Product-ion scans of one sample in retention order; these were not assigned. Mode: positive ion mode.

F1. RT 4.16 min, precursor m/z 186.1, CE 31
#m/z	Intensität [%]
110.0	99
111.2	6
123.1	12
126.1	10
138.2	5
139.1	18
140.1	9
143.1	8
149.1	10
151.1	6
153.1	27
154.0	9
155.1	21
157.1	19
167.1	100
168.1	38
169.0	49
170.1	6

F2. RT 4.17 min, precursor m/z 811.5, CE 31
#m/z	Intensität [%]
495.0	38
586.8	8
594.2	14
643.9	13
657.3	7
672.1	7
681.1	16
730.8	8
739.4	12
745.3	100
746.0	90
779.3	19
792.6	7
795.2	29
796.0	11
797.9	13
799.5	9
801.6	9

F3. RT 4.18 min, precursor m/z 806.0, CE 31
#m/z	Intensität [%]
578.0	13
631.4	19
634.5	12
707.2	8
724.5	19
745.0	5
756.1	7
762.2	100
763.4	7

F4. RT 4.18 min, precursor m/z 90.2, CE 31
#m/z	Intensität [%]
61.3	32
62.1	71
72.1	100
90.1	5

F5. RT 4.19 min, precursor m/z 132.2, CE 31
#m/z	Intensität [%]
86.2	100

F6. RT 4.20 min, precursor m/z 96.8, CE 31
#m/z	Intensität [%]
55.1	44
67.3	13
68.0	5
69.1	94
79.1	100
97.1	11

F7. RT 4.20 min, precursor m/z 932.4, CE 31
#m/z	Intensität [%]
538.0	29
636.9	41
637.6	14
660.5	4
707.2	25
738.5	50
759.4	6
795.1	13
858.7	50
864.6	100
865.5	10

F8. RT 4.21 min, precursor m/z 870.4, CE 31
#m/z	Intensität [%]
523.4	10
582.4	12
740.2	31
741.3	9
762.0	9
766.8	100
767.5	30
791.6	17
818.3	17
830.9	12
831.9	9
837.1	14
840.6	14
842.3	16
851.4	13
855.7	19
857.0	11
859.0	18

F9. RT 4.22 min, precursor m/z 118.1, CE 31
#m/z	Intensität [%]
72.1	100

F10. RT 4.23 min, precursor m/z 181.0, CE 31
#m/z	Intensität [%]
132.3	4
133.2	65
134.1	100
135.1	21
149.0	37
162.1	5
163.1	10

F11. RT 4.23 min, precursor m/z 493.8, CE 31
#m/z	Intensität [%]
482.3	100

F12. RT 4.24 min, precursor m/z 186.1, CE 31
#m/z	Intensität [%]
110.1	64
111.2	9
123.1	17
126.1	8
139.1	19
140.1	16
141.1	6
143.1	8
149.2	15
151.1	9
153.1	11
154.1	12
157.0	23
158.1	7
167.1	100
168.2	45
169.0	71
170.0	14

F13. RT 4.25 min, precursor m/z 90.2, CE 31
#m/z	Intensität [%]
61.3	37
62.1	51
72.0	100
90.1	7

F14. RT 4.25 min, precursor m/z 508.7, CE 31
#m/z	Intensität [%]
320.6	5
497.0	100

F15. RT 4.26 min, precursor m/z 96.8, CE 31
#m/z	Intensität [%]
55.1	39
67.1	14
68.0	5
69.0	79
79.2	100

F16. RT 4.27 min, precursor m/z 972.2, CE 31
#m/z	Intensität [%]
806.6	17
834.4	20
882.7	23
885.4	45
890.7	100
903.5	39
912.1	18
916.6	20
921.6	98
926.2	28
927.4	51
934.6	32
942.4	39
944.4	31
945.5	22
947.2	34
954.8	18
957.6	17

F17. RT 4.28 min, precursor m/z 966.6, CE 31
#m/z	Intensität [%]
557.8	5
826.3	5
883.0	38
885.0	16
916.6	24
922.0	5
922.6	100
934.5	9
935.7	4

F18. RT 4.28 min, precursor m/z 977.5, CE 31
#m/z	Intensität [%]
875.1	31
878.3	30
883.4	39
885.2	52
886.3	31
893.8	39
895.5	56
902.5	27
930.8	42
931.8	94
932.9	100
940.1	38
954.8	29
958.4	30
959.6	33
962.2	44
963.0	29
964.4	54

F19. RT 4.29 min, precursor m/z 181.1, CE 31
#m/z	Intensität [%]
95.1	8
107.1	9
121.2	6
123.2	5
133.1	62
134.1	100
135.1	78
139.1	7
145.1	10
149.0	49
162.2	7
163.1	52

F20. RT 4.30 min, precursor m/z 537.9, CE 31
#m/z	Intensität [%]
221.0	5
229.6	4
273.5	5
291.2	4
305.9	5
320.4	5
335.1	5
349.8	6
364.4	5
502.7	4
526.4	100

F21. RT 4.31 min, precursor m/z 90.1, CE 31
#m/z	Intensität [%]
61.2	34
62.1	68
72.0	100

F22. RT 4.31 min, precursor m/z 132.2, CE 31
#m/z	Intensität [%]
86.1	100

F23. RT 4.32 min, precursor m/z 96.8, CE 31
#m/z	Intensität [%]
55.2	68
67.1	6
69.1	86
79.1	100

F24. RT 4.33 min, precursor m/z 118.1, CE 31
#m/z	Intensität [%]
72.1	100

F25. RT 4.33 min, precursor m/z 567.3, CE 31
#m/z	Intensität [%]
221.1	6
229.6	8
243.1	4
251.7	7
273.7	8
295.7	6
300.2	4
305.9	9
320.4	8
335.2	7
349.8	5
364.4	7
526.1	5
532.2	6
541.0	5
546.9	10
555.7	100

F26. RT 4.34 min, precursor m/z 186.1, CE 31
#m/z	Intensität [%]
95.1	11
110.1	73
111.1	10
123.2	15
126.0	15
139.1	12
140.1	16
140.9	12
143.1	13
149.1	10
151.1	10
153.1	14
154.1	12
157.2	19
159.2	9
167.0	100
168.3	48
169.1	84

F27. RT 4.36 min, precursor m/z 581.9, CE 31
#m/z	Intensität [%]
199.2	5
221.1	10
229.6	7
243.0	5
251.6	8
265.1	6
270.9	6
273.6	8
291.1	6
295.6	6
306.0	7
317.6	7
320.7	8
335.2	12
349.7	10
546.7	8
561.4	9
570.4	100

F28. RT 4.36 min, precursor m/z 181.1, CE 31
#m/z	Intensität [%]
133.2	60
134.1	100
135.1	24
148.9	18
162.0	4
163.1	11

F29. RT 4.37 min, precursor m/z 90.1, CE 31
#m/z	Intensität [%]
60.0	5
61.3	32
62.0	59
72.1	100
90.1	6

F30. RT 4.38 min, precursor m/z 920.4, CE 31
#m/z	Intensität [%]
732.5	23
837.5	100
852.3	27
861.6	21
875.7	40
876.5	22
890.1	21
891.4	30
892.9	20
894.3	20
895.7	30
896.9	35
899.2	27
901.1	68
902.2	31
903.5	25
904.4	39
907.5	39

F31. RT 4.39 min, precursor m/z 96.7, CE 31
#m/z	Intensität [%]
55.1	63
57.2	8
67.2	8
69.1	75
79.1	100

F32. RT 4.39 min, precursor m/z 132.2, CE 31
#m/z	Intensität [%]
86.1	100

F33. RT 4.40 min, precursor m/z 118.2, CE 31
#m/z	Intensität [%]
72.1	100

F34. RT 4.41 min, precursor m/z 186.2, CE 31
#m/z	Intensität [%]
110.2	100
111.1	13
123.1	12
126.2	15
139.1	16
140.2	13
141.0	14
143.1	15
149.2	9
153.0	13
154.0	22
157.1	20
158.2	35
159.2	13
167.1	91
168.2	50
169.0	69
170.0	13

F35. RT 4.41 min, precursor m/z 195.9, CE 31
#m/z	Intensität [%]
133.0	4
137.1	4
150.2	4
151.1	21
154.2	7
163.3	29
164.0	100
167.1	5
177.1	15
178.1	17

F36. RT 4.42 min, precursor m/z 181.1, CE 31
#m/z	Intensität [%]
133.2	62
134.1	100
135.1	24
149.1	23
162.0	5
163.1	10

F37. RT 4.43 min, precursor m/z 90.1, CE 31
#m/z	Intensität [%]
58.2	5
61.0	23
61.9	69
72.0	100
72.8	5

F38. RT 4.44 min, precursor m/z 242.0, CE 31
#m/z	Intensität [%]
225.1	100

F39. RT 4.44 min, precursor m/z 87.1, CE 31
#m/z	Intensität [%]
55.1	4
69.2	100

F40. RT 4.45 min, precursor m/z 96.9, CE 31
#m/z	Intensität [%]
55.1	100
67.2	5
69.1	76
79.1	57
97.2	7

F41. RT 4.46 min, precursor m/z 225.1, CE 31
#m/z	Intensität [%]
119.2	6
133.1	100
134.2	8
161.1	43
162.2	4
165.1	9
174.1	22
189.1	6
207.1	54
208.1	6

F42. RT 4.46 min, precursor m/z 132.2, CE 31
#m/z	Intensität [%]
86.1	100

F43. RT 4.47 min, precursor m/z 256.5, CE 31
#m/z	Intensität [%]
129.2	18
130.3	36
199.1	38
210.2	30
211.0	52
212.9	41
214.2	19
224.1	32
224.9	79
227.0	72
228.1	28
229.1	29
238.2	94
239.1	100
240.2	25
242.4	23
243.1	26
256.1	23

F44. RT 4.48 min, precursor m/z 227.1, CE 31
#m/z	Intensität [%]
119.1	6
120.2	6
133.2	81
134.1	100
135.1	5
161.1	26
162.2	49
163.2	5
166.1	10
167.2	5
174.1	13
175.2	23
190.1	7
195.1	5
208.1	68
209.1	61

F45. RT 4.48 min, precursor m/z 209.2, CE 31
#m/z	Intensität [%]
133.3	12
134.1	100
135.1	27

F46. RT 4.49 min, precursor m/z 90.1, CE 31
#m/z	Intensität [%]
60.7	8
61.9	86
72.0	100

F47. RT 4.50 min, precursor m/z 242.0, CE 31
#m/z	Intensität [%]
225.1	100

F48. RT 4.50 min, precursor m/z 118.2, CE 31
#m/z	Intensität [%]
72.2	100

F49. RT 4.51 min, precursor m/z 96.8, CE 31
#m/z	Intensität [%]
55.2	100
67.4	6
69.2	78
79.2	63

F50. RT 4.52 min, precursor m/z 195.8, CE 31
#m/z	Intensität [%]
151.0	24
163.9	100
167.1	6
177.1	10
178.1	9

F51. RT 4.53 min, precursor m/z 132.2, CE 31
#m/z	Intensität [%]
86.1	100

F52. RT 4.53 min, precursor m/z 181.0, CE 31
#m/z	Intensität [%]
133.2	63
134.2	100
135.1	20
149.0	30
162.1	5
163.1	12

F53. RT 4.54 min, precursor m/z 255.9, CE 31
#m/z	Intensität [%]
130.2	8
151.1	9
184.9	8
195.2	14
196.3	8
209.2	15
210.1	11
210.9	13
212.1	7
213.0	14
219.1	11
223.0	35
224.1	16
227.0	20
228.0	10
237.1	100
238.1	37
239.2	21

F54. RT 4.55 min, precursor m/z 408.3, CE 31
#m/z	Intensität [%]
173.1	25
253.2	7
271.2	5
288.2	17
306.2	42
316.2	15
334.2	10
345.2	10
362.3	100
363.2	6

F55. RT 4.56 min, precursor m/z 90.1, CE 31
#m/z	Intensität [%]
61.0	12
62.0	75
72.0	100
90.0	5

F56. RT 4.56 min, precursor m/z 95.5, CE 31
#m/z	Intensität [%]
67.2	100

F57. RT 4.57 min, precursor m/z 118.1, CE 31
#m/z	Intensität [%]
72.1	100

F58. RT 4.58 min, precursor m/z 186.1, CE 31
#m/z	Intensität [%]
110.1	86
111.2	11
123.2	8
126.2	10
139.2	13
140.2	12
141.1	11
143.1	8
149.3	10
151.0	8
153.0	11
154.0	11
157.1	18
158.1	10
167.1	100
168.2	45
169.1	63
170.1	7

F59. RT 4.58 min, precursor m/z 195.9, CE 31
#m/z	Intensität [%]
151.1	12
163.2	17
164.0	100
177.1	9
178.1	8

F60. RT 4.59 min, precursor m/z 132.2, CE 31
#m/z	Intensität [%]
86.1	100

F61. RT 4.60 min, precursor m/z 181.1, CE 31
#m/z	Intensität [%]
133.2	59
134.1	100
135.1	25
149.1	27
162.1	5
163.1	9

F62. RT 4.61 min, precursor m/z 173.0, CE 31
#m/z	Intensität [%]
141.1	100

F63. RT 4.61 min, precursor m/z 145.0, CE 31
#m/z	Intensität [%]
85.1	100
86.1	6
98.1	8
99.1	11
101.1	12
103.1	6
116.1	6
126.1	8
127.1	78

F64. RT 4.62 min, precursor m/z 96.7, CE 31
#m/z	Intensität [%]
55.1	83
67.2	5
68.4	18
69.1	100
79.2	74

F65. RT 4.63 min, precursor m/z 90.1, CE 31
#m/z	Intensität [%]
60.1	4
61.3	16
61.9	54
72.1	100

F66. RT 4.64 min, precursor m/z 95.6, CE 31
#m/z	Intensität [%]
63.1	15
67.2	100
81.1	59

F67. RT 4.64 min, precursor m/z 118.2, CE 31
#m/z	Intensität [%]
72.1	100

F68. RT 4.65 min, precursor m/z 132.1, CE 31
#m/z	Intensität [%]
86.2	100

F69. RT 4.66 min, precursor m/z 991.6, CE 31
#m/z	Intensität [%]
304.5	12
397.3	15
742.1	24
831.5	17
838.6	12
845.7	13
862.8	17
863.8	15
877.3	22
878.2	17
921.2	12
947.6	18
956.3	16
962.2	18
963.6	28
972.3	23
973.5	100
974.6	34

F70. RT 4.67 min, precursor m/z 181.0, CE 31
#m/z	Intensität [%]
133.1	61
134.1	100
135.1	22
149.0	23
162.0	5
163.1	8

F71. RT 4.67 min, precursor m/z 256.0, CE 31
#m/z	Intensität [%]
239.1	100

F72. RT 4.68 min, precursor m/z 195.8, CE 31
#m/z	Intensität [%]
149.1	11
150.2	6
151.0	31
152.2	4
153.1	4
154.1	7
163.2	42
164.1	100
167.0	7
168.2	5
177.1	29
178.1	18

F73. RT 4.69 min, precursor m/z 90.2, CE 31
#m/z	Intensität [%]
61.6	35
62.2	48
72.1	100
73.2	6

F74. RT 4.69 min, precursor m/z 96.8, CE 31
#m/z	Intensität [%]
55.2	100
69.1	100
79.2	63

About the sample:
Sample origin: Rattus norvegicus
Mass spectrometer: Thermo Q Exactive Orbitrap
Method: positive mode, reversed phase C18-PFP
Material: brain tissue
Sample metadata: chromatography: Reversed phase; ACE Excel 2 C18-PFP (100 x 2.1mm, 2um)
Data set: Cocaine administration and withdrawal
Repository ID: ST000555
